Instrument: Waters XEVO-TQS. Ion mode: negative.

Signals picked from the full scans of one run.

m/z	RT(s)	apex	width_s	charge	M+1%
450.494	346	2.6e6	13	-	-
123.875	346	2.5e6	42	-	-
450.109	346	2.5e6	34	-	-
126.052	346	2.3e6	18	-	-
94.616	346	1.8e6	37	-	-
284.310	346	1.6e6	21	-	-
172.532	346	1.6e6	34	-	-
154.990	346	1.5e6	16	-	-
88.790	346	1.4e6	24	-	-
136.808	346	1.2e6	29	-	-
154.926	346	1.0e6	13	-	-
499.015	346	9.4e5	21	-	-
61.515	349	3.9e6	82	-	-
121.314	349	3.2e6	58	-	-
450.430	349	3.2e6	42	-	-
478.275	349	2.9e6	84	-	-
118.817	349	2.0e6	42	-	-
121.378	349	1.9e6	29	-	-
95.192	349	1.8e6	13	-	-
478.723	349	1.8e6	82	-	-
283.670	349	1.6e6	50	-	-
201.022	349	1.5e6	16	-	-
94.488	349	1.5e6	34	-	-
136.616	349	1.3e6	37	-	-
180.151	349	1.3e6	74	-	-
256.014	349	1.3e6	18	-	-
165.490	349	1.1e6	42	-	-
128.101	349	8.9e5	21	-	-
120.930	352	4.6e6	58	-	-
255.502	352	3.7e6	16	-	-
449.789	352	3.3e6	13	-	-
450.237	352	2.9e6	71	-	-
120.482	352	2.8e6	55	-	-
61.451	352	2.2e6	45	-	-
201.086	352	2.1e6	66	-	-
200.894	352	1.7e6	24	-	-
477.699	352	1.7e6	26	-	-
220.996	352	1.6e6	21	-	-
119.137	352	1.4e6	24	-	-
256.206	352	1.2e6	21	-	-
155.182	352	8.8e5	18	-	-
120.802	354	5.9e6	40	-	-
255.374	354	4.1e6	26	-	-
120.738	354	3.8e6	53	-	-
165.426	354	2.6e6	42	-	-
478.979	354	2.2e6	42	-	-
137.192	354	1.5e6	61	-	-
233.031	354	1.4e6	26	-	-
180.023	354	1.4e6	34	-	-
232.903	354	1.3e6	21	-	-
165.874	354	1.3e6	71	-	-
252.749	354	1.3e6	32	-	-
158.703	354	1.2e6	21	-	-
255.950	354	9.1e5	13	-	-
165.554	354	9.1e5	61	-	-
211.009	357	8.5e6	13	-	-
211.201	357	8.2e6	8	-	-
210.945	357	8.0e6	8	-	-
211.137	357	7.8e6	18	-	-
210.753	357	7.4e6	11	-	-
210.881	357	7.2e6	8	-	-
210.689	357	6.6e6	13	-	-
211.265	357	6.1e6	11	-	-
211.073	357	5.7e6	11	-	-
211.329	357	5.0e6	11	-	-
211.585	357	3.9e6	8	-	-
210.561	357	3.5e6	24	-	-
210.433	357	2.5e6	16	-	-
232.647	357	2.5e6	16	-	-
211.649	357	2.2e6	13	-	-
478.083	357	2.2e6	34	-	-
211.521	357	2.2e6	11	-	-
232.775	357	2.1e6	16	-	-
200.829	357	1.6e6	32	-	-
233.160	357	1.6e6	13	-	-
166.002	357	1.6e6	42	-	-
166.258	357	1.4e6	34	-	-
252.685	357	1.1e6	29	-	-
154.734	357	1.0e6	21	-	-
256.270	357	8.1e5	18	-	-
210.625	359	4.2e6	11	-	-
210.497	359	3.4e6	18	-	-
62.283	359	2.8e6	84	-	-
146.987	359	2.6e6	90	-	-
478.915	359	1.7e6	45	-	-
256.078	359	1.6e6	34	-	-
165.618	359	1.6e6	58	-	-
59.786	359	1.2e6	21	-	-
498.887	359	1.1e6	40	-	-
233.096	359	1.1e6	21	-	-
283.478	362	3.3e6	11	-	-
136.936	362	1.6e6	95	-	-
175.157	362	1.5e6	66	-	-
165.938	362	1.4e6	76	-	-
200.765	362	1.4e6	37	-	-
256.334	362	1.3e6	16	-	-
283.286	365	3.1e6	95	-	-
60.043	365	2.1e6	34	-	-
173.044	365	2.1e6	29	-	-
450.750	365	1.6e6	95	-	-
217.539	365	1.4e6	18	-	-
60.107	365	9.3e5	40	-	-
450.173	367	3.0e6	24	-	-
150.637	367	2.3e6	37	-	-
126.116	367	1.9e6	16	-	-
172.724	367	1.8e6	84	-	-
216.322	367	1.4e6	13	-	-
232.711	367	1.3e6	37	-	-
174.773	367	1.3e6	42	-	-
451.646	367	1.1e6	18	-	-
125.796	367	1.1e6	18	-	-
166.322	367	8.1e5	40	-	-
256.014	370	9.2e5	18	-	-
187.769	373	9.6e6	11	-	-
187.961	373	9.1e6	13	-	-
187.833	373	8.8e6	11	-	-
187.577	373	8.4e6	11	-	-
187.705	373	7.8e6	11	-	-
188.089	373	7.1e6	11	-	-
188.025	373	7.0e6	11	-	-
187.897	373	6.9e6	11	-	-
187.641	373	6.6e6	8	-	-
187.449	373	3.9e6	13	-	-
115.168	373	3.8e6	79	-	-
188.281	373	3.6e6	16	-	-
477.955	373	2.9e6	18	-	-
115.232	373	2.7e6	24	-	-
118.625	373	1.6e6	29	-	-
187.385	373	1.5e6	11	-	-
451.390	373	1.4e6	40	-	-
76.753	373	1.2e6	13	-	-
156.911	373	1.2e6	58	-	-
89.110	373	9.8e5	34	-	-
450.366	375	2.6e6	100	-	-
283.542	375	2.4e6	26	-	-
255.630	375	1.6e6	74	-	-
451.134	375	1.4e6	63	-	-
135.655	375	8.7e5	21	-	-
172.980	378	2.4e6	82	-	-
119.137	378	1.9e6	13	-	-
205.823	378	1.8e6	32	-	-
255.886	378	1.2e6	24	-	-
479.427	378	1.2e6	24	-	-
450.942	378	1.1e6	66	-	-
174.645	378	1.1e6	18	-	-
478.787	378	1.1e6	37	-	-
255.694	378	8.1e5	18	-	-
187.193	378	7.8e5	34	-	-
62.219	381	5.3e6	76	-	-
255.566	381	2.0e6	13	-	-
341.093	381	1.5e6	26	-	-
256.142	381	1.5e6	32	-	-
147.244	381	1.2e6	29	-	-
76.881	381	1.1e6	21	-	-
136.040	381	9.5e5	21	-	-
156.975	381	9.4e5	32	-	-
95.320	381	9.3e5	16	-	-
282.902	383	4.2e6	82	-	-
282.774	383	2.8e6	18	-	-
136.872	383	1.5e6	45	-	-
127.524	383	1.1e6	18	-	-
214.850	383	1.1e6	13	-	-
252.877	383	7.7e5	16	-	-
449.597	386	1.6e6	29	-	-
125.988	386	1.5e6	29	-	-
61.579	388	4.0e6	82	-	-
283.030	388	3.3e6	18	-	-
154.670	388	1.0e6	24	-	-
166.194	388	9.4e5	29	-	-
479.299	388	8.6e5	34	-	-
61.707	391	6.1e6	76	-	-
172.660	391	2.1e6	69	-	-
147.115	391	1.6e6	26	-	-
200.829	391	1.5e6	37	-	-
264.849	391	1.4e6	18	-	-
119.265	391	1.4e6	21	-	-
136.744	391	1.2e6	24	-	-
146.475	391	1.1e6	29	-	-
118.881	394	1.6e6	37	-	-
194.940	394	1.5e6	71	-	-
137.000	394	1.3e6	45	-	-
200.958	394	1.2e6	40	-	-
172.532	396	2.6e6	37	-	-
172.596	396	2.6e6	34	-	-
179.959	396	1.4e6	26	-	-
166.130	396	1.3e6	76	-	-
179.831	396	1.0e6	26	-	-
127.845	396	1.0e6	34	-	-
180.279	396	9.9e5	24	-	-
284.054	396	7.5e5	40	-	-
62.027	399	7.1e6	40	-	-
127.781	399	2.1e6	16	-	-
136.808	399	1.6e6	21	-	-
478.595	399	1.5e6	13	-	-
180.215	399	9.6e5	26	-	-
61.963	402	5.4e6	90	-	-
61.899	402	5.2e6	95	-	-
120.610	402	2.7e6	95	-	-
173.172	402	2.3e6	37	-	-
450.814	402	1.8e6	50	-	-
194.748	402	1.5e6	37	-	-
451.454	402	1.0e6	40	-	-
59.979	402	9.8e5	29	-	-
62.155	404	6.4e6	26	-	-
61.835	404	5.8e6	84	-	-
61.771	404	5.4e6	92	-	-
62.091	404	5.1e6	87	-	-
265.105	404	2.6e6	32	-	-
195.068	404	1.6e6	45	-	-
194.684	404	1.4e6	34	-	-
59.850	404	1.3e6	21	-	-
201.022	404	1.2e6	47	-	-
451.518	404	1.1e6	21	-	-
172.916	407	3.1e6	55	-	-
172.788	407	2.5e6	42	-	-
154.542	407	1.5e6	26	-	-
119.073	407	1.5e6	24	-	-
172.468	407	1.5e6	34	-	-
154.734	407	1.4e6	26	-	-
233.031	407	1.3e6	29	-	-
136.680	407	1.2e6	26	-	-
201.214	407	9.9e5	32	-	-
264.785	412	2.1e6	32	-	-
123.683	412	1.8e6	100	-	-
264.721	412	1.4e6	21	-	-
126.052	412	1.0e6	42	-	-
70.479	415	8.3e6	16	-	-
230.791	415	6.5e6	16	-	-
115.808	415	5.8e6	13	-	-
214.850	415	5.6e6	16	-	-
230.599	415	5.4e6	16	-	-
115.872	415	4.8e6	13	-	-
270.546	415	4.5e6	16	-	-
115.616	415	4.2e6	13	-	-
214.530	415	3.8e6	18	-	-
270.867	415	3.7e6	16	-	-
270.995	415	3.7e6	16	-	-
94.552	415	3.6e6	18	-	-
308.957	415	3.5e6	24	-	-
270.931	415	3.2e6	16	-	-
215.234	415	3.1e6	24	-	-
308.701	415	3.0e6	13	-	-
218.051	415	3.0e6	34	-	-
253.582	415	2.9e6	13	-	-
308.765	415	2.9e6	24	-	-
308.445	415	2.6e6	11	-	-
265.297	415	2.5e6	21	-	-
217.859	415	2.3e6	21	-	-
270.354	415	2.2e6	21	-	-
217.923	415	2.1e6	29	-	-
264.913	415	2.1e6	21	-	-
218.115	415	1.9e6	21	-	-
76.689	415	1.9e6	16	-	-
265.169	415	1.8e6	34	-	-
217.987	415	1.7e6	47	-	-
217.667	415	1.7e6	53	-	-
197.052	415	1.5e6	26	-	-
264.657	415	1.3e6	45	-	-
265.233	415	1.0e6	47	-	-
253.390	417	7.7e6	13	-	-
116.192	417	6.5e6	16	-	-
115.680	417	5.8e6	16	-	-
231.303	417	4.9e6	18	-	-
116.128	417	4.9e6	16	-	-
268.882	417	4.3e6	18	-	-
308.829	417	3.6e6	18	-	-
116.320	417	3.3e6	18	-	-
309.021	417	3.3e6	13	-	-
457.471	417	3.0e6	16	-	-
269.202	417	2.9e6	11	-	-
269.074	417	2.8e6	24	-	-
330.851	417	2.8e6	16	-	-
254.158	417	2.5e6	13	-	-
114.336	417	2.5e6	18	-	-
309.149	417	2.5e6	13	-	-
309.213	417	2.5e6	11	-	-
269.138	417	2.3e6	18	-	-
308.573	417	2.0e6	13	-	-
385.328	417	1.7e6	13	-	-
456.895	420	7.5e6	11	-	-
456.959	420	7.4e6	13	-	-
456.639	420	6.5e6	8	-	-
253.454	420	4.9e6	21	-	-
456.703	420	4.6e6	11	-	-
215.170	420	3.9e6	16	-	-
268.818	420	3.4e6	13	-	-
269.010	420	3.3e6	13	-	-
253.646	420	3.1e6	13	-	-
308.637	420	3.1e6	16	-	-
71.375	420	3.0e6	13	-	-
390.961	420	1.8e6	26	-	-
265.041	420	1.7e6	66	-	-
136.744	420	1.4e6	18	-	-
196.924	420	1.3e6	45	-	-
170.996	420	1.3e6	21	-	-
253.326	423	1.2e7	16	-	-
174.389	423	1.0e7	13	-	-
231.047	423	1.0e7	16	-	-
230.919	423	9.9e6	16	-	-
252.365	423	9.3e6	13	-	-
230.983	423	9.2e6	16	-	-
230.727	423	9.1e6	13	-	-
193.019	423	8.9e6	13	-	-
71.311	423	8.6e6	16	-	-
175.349	423	8.6e6	11	-	-
192.827	423	8.1e6	13	-	-
192.891	423	8.0e6	16	-	-
192.571	423	7.8e6	8	-	-
192.635	423	7.6e6	13	-	-
130.726	423	7.5e6	13	-	-
94.744	423	7.5e6	11	-	-
130.982	423	7.0e6	13	-	-
192.763	423	7.0e6	16	-	-
230.663	423	7.0e6	16	-	-
116.256	423	7.0e6	18	-	-
193.083	423	6.9e6	16	-	-
231.239	423	6.9e6	13	-	-
130.854	423	6.8e6	8	-	-
94.872	423	6.6e6	21	-	-
193.211	423	6.6e6	13	-	-
94.808	423	6.6e6	16	-	-
131.110	423	6.5e6	16	-	-
131.046	423	6.5e6	13	-	-
384.816	423	6.4e6	11	-	-
130.662	423	6.4e6	13	-	-
116.000	423	6.2e6	16	-	-
115.936	423	6.2e6	16	-	-
193.147	423	6.1e6	11	-	-
130.598	423	6.1e6	13	-	-
270.739	423	6.0e6	13	-	-
130.918	423	5.9e6	13	-	-
130.790	423	5.8e6	13	-	-
270.611	423	5.5e6	13	-	-
192.507	423	5.5e6	11	-	-
95.064	423	5.4e6	21	-	-
231.175	423	5.4e6	16	-	-
252.301	423	5.2e6	8	-	-
94.680	423	5.2e6	24	-	-
116.064	423	5.2e6	16	-	-
385.136	423	5.2e6	8	-	-
175.413	423	5.1e6	13	-	-
94.936	423	5.0e6	21	-	-
384.944	423	5.0e6	13	-	-
384.752	423	4.9e6	13	-	-
384.495	423	4.8e6	11	-	-
94.488	423	4.8e6	13	-	-
231.367	423	4.7e6	11	-	-
95.128	423	4.5e6	13	-	-
130.534	423	4.5e6	13	-	-
95.192	423	4.5e6	13	-	-
175.989	423	4.5e6	13	-	-
94.616	423	4.5e6	18	-	-
385.008	423	4.4e6	13	-	-
384.880	423	4.4e6	13	-	-
384.431	423	4.4e6	13	-	-
253.774	423	4.4e6	13	-	-
214.786	423	4.2e6	24	-	-
215.042	423	4.1e6	18	-	-
384.688	423	3.9e6	13	-	-
175.925	423	3.9e6	11	-	-
211.009	423	3.9e6	18	-	-
384.367	423	3.8e6	13	-	-
192.443	423	3.7e6	16	-	-
268.690	423	3.7e6	13	-	-
253.902	423	3.7e6	13	-	-
268.498	423	3.6e6	13	-	-
70.415	423	3.6e6	13	-	-
174.325	423	3.5e6	18	-	-
384.559	423	3.4e6	13	-	-
253.518	423	3.4e6	21	-	-
253.966	423	3.3e6	13	-	-
385.072	423	3.3e6	16	-	-
230.407	423	3.3e6	13	-	-
193.275	423	3.3e6	13	-	-
308.893	423	3.3e6	16	-	-
253.710	423	3.3e6	18	-	-
253.838	423	3.3e6	13	-	-
268.434	423	3.2e6	13	-	-
254.030	423	3.1e6	13	-	-
271.123	423	3.1e6	16	-	-
384.623	423	3.0e6	11	-	-
309.085	423	2.9e6	13	-	-
268.370	423	2.7e6	13	-	-
270.418	423	2.6e6	24	-	-
175.541	423	2.4e6	13	-	-
254.222	423	2.4e6	13	-	-
95.256	423	2.4e6	21	-	-
265.361	423	2.4e6	24	-	-
254.094	423	2.3e6	16	-	-
131.302	423	2.1e6	13	-	-
217.731	423	2.0e6	16	-	-
94.424	423	1.9e6	29	-	-
254.286	423	1.9e6	13	-	-
215.938	423	1.8e6	13	-	-
391.025	423	1.8e6	24	-	-
217.603	423	1.8e6	13	-	-
264.849	423	1.7e6	16	-	-
233.096	423	1.7e6	18	-	-
217.795	423	1.3e6	32	-	-
390.385	423	1.3e6	18	-	-
